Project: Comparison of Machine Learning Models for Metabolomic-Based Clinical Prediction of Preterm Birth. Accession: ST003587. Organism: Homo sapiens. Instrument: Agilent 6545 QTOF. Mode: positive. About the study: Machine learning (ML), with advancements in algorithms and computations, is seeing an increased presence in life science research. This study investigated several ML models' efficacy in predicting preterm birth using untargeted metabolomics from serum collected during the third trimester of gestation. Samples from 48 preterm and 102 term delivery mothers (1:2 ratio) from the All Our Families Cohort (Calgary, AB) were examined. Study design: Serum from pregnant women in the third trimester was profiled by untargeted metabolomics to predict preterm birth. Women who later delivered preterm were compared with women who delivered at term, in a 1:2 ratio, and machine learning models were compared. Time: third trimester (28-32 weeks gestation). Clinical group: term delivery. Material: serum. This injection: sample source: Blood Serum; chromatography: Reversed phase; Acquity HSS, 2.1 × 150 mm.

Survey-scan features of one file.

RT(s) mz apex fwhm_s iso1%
431 569.247 8.4e2 3 -
431 474.806 8.2e2 9 51
431 171.102 3.3e3 4 -
431 125.096 2.7e3 4 -
431 376.126 1.2e3 5 -
431 209.048 1.1e3 4 -
431 279.119 9.9e2 9 -
431 575.278 9.1e2 3 -
431 843.526 8.0e2 7 41
431 239.163 5.2e3 3 14
431 359.136 4.1e3 4 -
431 320.182 3.7e3 3 17
431 615.307 2.6e3 3 27
431 329.103 2.3e3 4 16
431 609.290 2.1e3 3 24
431 221.153 2.0e3 3 -
431 602.273 1.9e3 3 -
431 889.484 1.7e3 2 42
431 292.211 1.5e3 4 -
431 603.279 1.4e3 3 28
431 284.960 8.3e2 4 -
431 203.093 8.3e2 4 -
432 382.143 3.0e3 6 17
432 477.285 2.9e3 11 -
432 328.095 2.6e3 4 -
432 158.153 1.7e3 4 -
432 373.218 2.3e3 6 -
432 169.594 1.2e3 4 37
432 369.122 9.8e2 5 -
432 302.201 1.0e3 6 -
432 496.819 7.7e2 10 51
433 477.786 1.5e3 10 35
433 499.297 2.7e3 10 48
433 521.310 2.1e3 9 51
433 626.351 2.0e3 4 33
433 324.213 1.5e3 5 -
433 648.333 1.4e3 4 33
433 345.203 1.2e3 2 -
433 353.192 9.9e2 8 -
433 421.182 5.2e3 3 -
